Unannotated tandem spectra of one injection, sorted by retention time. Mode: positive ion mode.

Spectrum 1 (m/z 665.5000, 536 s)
(353.2267 5%), (409.2552 6%), (662.4677 13%), (663.3888 8%), (663.4796 33%), (665.4949 100%)

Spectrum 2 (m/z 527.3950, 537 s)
(252.8757 2%), (525.3388 1%), (527.3943 100%)

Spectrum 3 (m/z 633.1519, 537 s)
(158.9609 4%), (223.0621 7%), (225.0601 5%), (226.9526 11%), (299.0655 5%), (301.0583 5%), (329.2465 7%), (355.0711 5%), (356.0692 7%), (357.0678 17%), (360.0343 4%), (630.0843 19%), (630.4174 26%), (630.7505 13%), (631.0832 6%), (631.3695 6%), (631.4216 6%), (633.1511 100%)

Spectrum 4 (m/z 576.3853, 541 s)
(144.0754 3%), (507.3690 8%), (508.3584 3%), (537.3135 43%), (538.3190 6%), (573.4188 5%), (574.4606 4%), (576.3867 100%)

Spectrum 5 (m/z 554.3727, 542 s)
(226.9522 4%), (551.3281 8%), (551.6376 6%), (552.0264 5%), (552.3375 5%), (554.3739 100%)

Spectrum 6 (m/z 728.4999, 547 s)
(184.0744 14%), (184.8907 2%), (320.8699 3%), (585.4934 3%), (589.4854 7%), (725.1204 2%), (728.5004 100%)

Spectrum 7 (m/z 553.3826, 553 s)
(216.9262 4%), (226.9513 5%), (322.8705 5%), (415.2795 7%), (550.6232 16%), (551.6318 8%), (553.3843 100%)

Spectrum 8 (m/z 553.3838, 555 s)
(216.9227 3%), (240.9182 3%), (322.8724 3%), (550.6272 13%), (551.3300 3%), (551.6411 5%), (553.3831 100%)

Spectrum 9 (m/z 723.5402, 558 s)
(86.0965 6%), (146.9830 15%), (164.9966 5%), (184.0738 15%), (359.2612 9%), (540.4225 9%), (540.4763 100%), (541.4802 38%), (542.4821 7%), (664.3914 5%), (664.4651 97%), (665.4197 6%), (665.4769 40%), (666.4741 6%), (698.1423 8%), (698.4582 6%), (698.7991 5%), (723.5384 56%)

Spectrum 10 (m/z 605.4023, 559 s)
(104.1076 19%), (117.0924 4%), (124.9988 6%), (129.9877 5%), (184.0739 100%), (185.0766 8%), (226.9516 6%), (265.9619 12%), (425.3970 12%), (590.4556 9%), (602.4680 75%), (603.4100 5%), (603.4712 16%), (605.3991 57%)

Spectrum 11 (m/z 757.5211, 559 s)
(155.0110 3%), (184.0734 15%), (226.9561 3%), (313.2764 3%), (447.2887 2%), (597.5029 3%), (601.5177 6%), (613.4851 3%), (615.5021 3%), (617.5115 6%), (701.4507 3%), (754.4904 3%), (757.5201 100%)

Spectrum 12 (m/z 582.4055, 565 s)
(158.9648 4%), (226.9532 5%), (240.9226 7%), (262.8648 3%), (280.9106 4%), (308.9083 4%), (330.8541 3%), (330.8912 10%), (558.0237 3%), (582.4077 100%)

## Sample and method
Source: Mus musculus
Acquired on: impact
Preparation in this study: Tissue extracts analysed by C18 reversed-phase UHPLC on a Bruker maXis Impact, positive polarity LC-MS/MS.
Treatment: Trichomonas colonization
Method: C18 RP-UHPLC positive maXis Impact
Material: cervix
